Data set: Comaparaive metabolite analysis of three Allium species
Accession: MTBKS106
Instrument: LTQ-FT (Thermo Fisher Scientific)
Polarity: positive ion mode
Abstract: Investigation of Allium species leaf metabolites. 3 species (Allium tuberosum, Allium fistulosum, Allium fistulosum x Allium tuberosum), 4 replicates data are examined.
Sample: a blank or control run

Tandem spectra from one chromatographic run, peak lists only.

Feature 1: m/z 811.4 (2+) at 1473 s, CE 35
- 308.3/3
- 665.8/7
- 666.6/8
- 680.1/48
- 681.1/9
- 722.4/7
- 723.1/7
- 727.6/5
- 736.6/100
- 737.6/16
- 788.2/20
- 789.1/4
- 793.3/9
- 794.2/3
- 801.7/7
- 994.5/4
- 1065.4/7
- 1066.5/3
- 1164.5/17
- 1165.5/11
- 1166.5/4
- 1221.5/6
- 1222.6/4

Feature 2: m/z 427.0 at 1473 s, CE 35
- 278.0/9
- 383.1/4
- 395.1/4
- 409.2/5
- 410.9/100
- 412.1/17

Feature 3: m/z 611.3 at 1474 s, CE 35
- 195.1/14
- 196.1/6
- 236.1/6
- 237.2/5
- 365.2/6
- 366.2/12
- 367.3/5
- 368.2/5
- 369.2/11
- 397.2/46
- 398.2/96
- 399.2/18
- 435.5/3
- 436.3/9
- 437.2/14
- 448.2/43
- 449.2/100
- 450.3/18
- 578.3/30
- 579.3/7
- 593.2/6

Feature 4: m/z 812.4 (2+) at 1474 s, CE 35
- 308.3/3
- 666.2/6
- 667.0/11
- 680.3/33
- 681.1/41
- 722.8/5
- 723.6/17
- 728.2/4
- 729.0/5
- 736.9/54
- 737.6/100
- 738.5/7
- 789.0/30
- 794.1/12
- 795.0/4
- 802.7/10
- 996.4/4
- 1066.5/7
- 1067.5/8
- 1164.5/6
- 1165.5/11
- 1166.5/16
- 1167.6/4
- 1222.6/5
- 1223.6/8

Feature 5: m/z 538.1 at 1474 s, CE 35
- 445.9/16
- 491.0/6
- 492.3/10
- 496.9/4
- 503.2/3
- 504.8/6
- 506.2/6
- 507.1/4
- 507.9/4
- 519.9/100
- 520.8/4
- 521.9/14
- 522.8/5

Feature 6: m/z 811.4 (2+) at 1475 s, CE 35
- 308.2/6
- 439.3/3
- 538.2/3
- 666.1/20
- 666.9/3
- 680.1/84
- 681.1/16
- 722.7/21
- 723.6/4
- 728.1/10
- 736.3/90
- 737.0/100
- 738.1/7
- 788.1/28
- 788.9/3
- 789.6/4
- 792.9/5
- 793.6/10
- 801.7/14
- 994.6/4
- 1065.5/12
- 1066.5/8
- 1164.6/27
- 1165.6/17
- 1166.6/6
- 1221.5/10
- 1222.6/8
- 1223.8/3

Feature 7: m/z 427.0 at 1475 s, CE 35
- 278.2/7
- 394.9/7
- 411.0/100
- 412.1/26

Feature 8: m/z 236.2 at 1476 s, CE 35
- 86.1/48
- 87.1/27
- 151.1/11
- 166.1/100

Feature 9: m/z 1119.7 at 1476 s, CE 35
- 673.8/79
- 979.8/100
- 1054.8/39
- 1058.4/45
- 1120.0/42

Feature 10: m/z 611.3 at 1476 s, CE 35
- 195.0/11
- 196.0/6
- 236.2/6
- 237.2/4
- 365.2/6
- 366.2/12
- 367.2/3
- 368.2/6
- 369.2/9
- 397.2/41
- 398.2/95
- 399.2/17
- 436.3/8
- 437.2/11
- 448.2/43
- 449.2/100
- 450.2/18
- 578.3/28
- 579.2/10
- 593.3/6

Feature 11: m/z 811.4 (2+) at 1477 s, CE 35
- 665.9/9
- 666.6/7
- 680.1/46
- 681.0/10
- 722.4/6
- 723.1/7
- 727.6/4
- 736.6/100
- 737.5/22
- 788.1/17
- 793.2/5
- 794.0/5
- 801.8/7
- 994.5/3
- 1065.5/7
- 1066.6/4
- 1164.6/16
- 1165.6/10
- 1221.6/6
- 1222.5/4

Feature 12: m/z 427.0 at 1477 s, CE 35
- 278.0/9
- 395.0/5
- 408.9/9
- 410.9/100
- 412.0/16

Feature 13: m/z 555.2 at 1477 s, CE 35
- 371.0/37
- 372.0/100
- 426.8/9
- 458.1/6
- 466.7/8
- 474.8/12
- 481.8/7
- 484.4/6
- 492.4/13
- 495.0/7
- 505.9/7
- 508.9/24
- 511.9/12
- 513.8/12
- 519.0/18
- 520.0/22
- 522.5/7
- 526.3/9
- 530.7/11
- 534.5/12
- 536.5/26
- 537.4/17
- 538.4/9
- 540.0/15
- 540.8/7
- 542.8/43
- 548.2/15
- 548.9/20

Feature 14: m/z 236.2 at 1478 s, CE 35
- 86.1/47
- 87.1/25
- 151.1/9
- 166.1/100
- 221.2/4

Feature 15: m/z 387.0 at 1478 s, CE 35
- 338.0/4
- 339.0/17
- 340.0/14
- 350.2/22
- 351.0/72
- 353.0/22
- 354.0/80
- 355.1/19
- 355.9/44
- 356.8/3
- 368.1/21
- 368.9/54
- 370.4/8
- 371.2/31
- 372.0/100
- 373.2/3
- 386.6/4

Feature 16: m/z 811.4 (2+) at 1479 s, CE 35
- 666.1/10
- 680.1/48
- 681.0/10
- 722.4/6
- 723.1/6
- 727.6/4
- 736.6/100
- 737.5/21
- 788.2/18
- 793.2/6
- 794.0/4
- 802.2/3
- 994.4/4
- 1065.4/6
- 1066.5/5
- 1164.5/17
- 1165.6/9
- 1166.5/3
- 1221.6/5
- 1222.6/4

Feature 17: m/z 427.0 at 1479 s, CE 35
- 278.1/8
- 383.0/3
- 395.0/10
- 396.1/3
- 409.2/3
- 411.0/100
- 412.0/25

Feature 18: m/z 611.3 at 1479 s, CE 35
- 195.1/13
- 196.1/6
- 236.1/6
- 237.1/5
- 365.2/5
- 366.2/10
- 368.2/6
- 369.2/9
- 397.2/45
- 398.2/96
- 399.2/17
- 436.2/6
- 437.2/12
- 448.2/42
- 449.2/100
- 450.3/19
- 578.3/29
- 579.3/9
- 592.2/4
- 593.3/3

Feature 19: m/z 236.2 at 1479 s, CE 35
- 86.1/47
- 87.2/27
- 151.0/8
- 166.2/100
- 221.1/4

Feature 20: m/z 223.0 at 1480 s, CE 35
- 207.0/100
- 209.0/7

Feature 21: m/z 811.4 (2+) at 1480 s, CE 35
- 666.1/13
- 667.0/3
- 680.1/52
- 681.1/9
- 722.7/14
- 727.6/5
- 736.6/100
- 737.6/15
- 788.2/18
- 789.1/4
- 793.2/6
- 794.2/4
- 801.7/8
- 994.4/3
- 1065.5/6
- 1066.6/4
- 1164.5/17
- 1165.5/9
- 1166.6/4
- 1221.5/7
- 1222.6/5

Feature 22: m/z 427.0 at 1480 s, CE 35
- 278.1/8
- 381.1/4
- 383.0/3
- 395.1/4
- 410.9/100
- 412.0/15

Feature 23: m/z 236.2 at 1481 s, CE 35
- 86.1/47
- 87.1/26
- 151.1/10
- 166.1/100
- 221.2/4

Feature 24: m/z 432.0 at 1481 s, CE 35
- 344.1/4
- 385.3/3
- 396.1/4
- 399.0/48
- 400.1/39
- 413.1/44
- 414.1/23
- 415.0/100
- 416.0/49

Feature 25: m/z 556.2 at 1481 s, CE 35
- 227.3/15
- 335.0/21
- 371.0/31
- 373.0/44
- 399.0/12
- 434.4/26
- 436.1/12
- 441.0/18
- 495.0/14
- 495.8/35
- 496.9/16
- 498.8/12
- 500.1/38
- 509.7/66
- 510.6/19
- 511.9/33
- 512.7/19
- 518.4/16
- 520.3/17
- 521.2/18
- 523.8/17
- 527.0/23
- 535.4/23
- 537.7/52
- 538.4/73
- 539.3/29
- 540.9/46
- 541.8/100

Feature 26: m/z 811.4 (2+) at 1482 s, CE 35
- 308.3/4
- 421.5/3
- 456.2/5
- 665.8/12
- 666.6/11
- 680.1/71
- 681.0/14
- 722.6/19
- 723.5/7
- 727.8/5
- 728.6/4
- 736.4/100
- 737.1/83
- 737.9/5
- 787.8/13
- 788.6/18
- 793.2/13
- 794.1/10
- 801.8/8
- 994.6/5
- 1065.5/11
- 1066.6/7
- 1164.6/28
- 1165.5/17
- 1166.5/5
- 1221.6/10
- 1222.6/7
- 1223.6/3

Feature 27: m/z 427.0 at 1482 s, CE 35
- 278.1/6
- 381.0/5
- 395.1/5
- 409.1/6
- 411.0/100
- 412.0/18

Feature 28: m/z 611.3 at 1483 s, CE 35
- 195.1/13
- 196.1/7
- 236.3/7
- 237.3/5
- 365.4/6
- 366.3/11
- 367.4/4
- 368.2/5
- 369.2/10
- 397.3/43
- 398.3/98
- 399.3/17
- 436.2/8
- 437.2/16
- 448.2/43
- 449.2/100
- 450.3/19
- 578.3/29
- 579.3/10
- 592.3/3
- 593.2/5

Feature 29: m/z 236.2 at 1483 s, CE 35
- 86.1/47
- 87.1/22
- 151.0/7
- 166.1/100
- 221.2/4

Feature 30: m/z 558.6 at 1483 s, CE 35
- 456.5/14
- 461.8/7
- 462.5/81
- 465.8/10
- 471.7/100
- 496.9/4
- 497.8/6
- 503.5/25
- 509.5/10
- 536.9/3
- 537.9/9
- 543.4/4
- 544.1/6
- 546.2/6
- 546.8/16
- 547.5/11
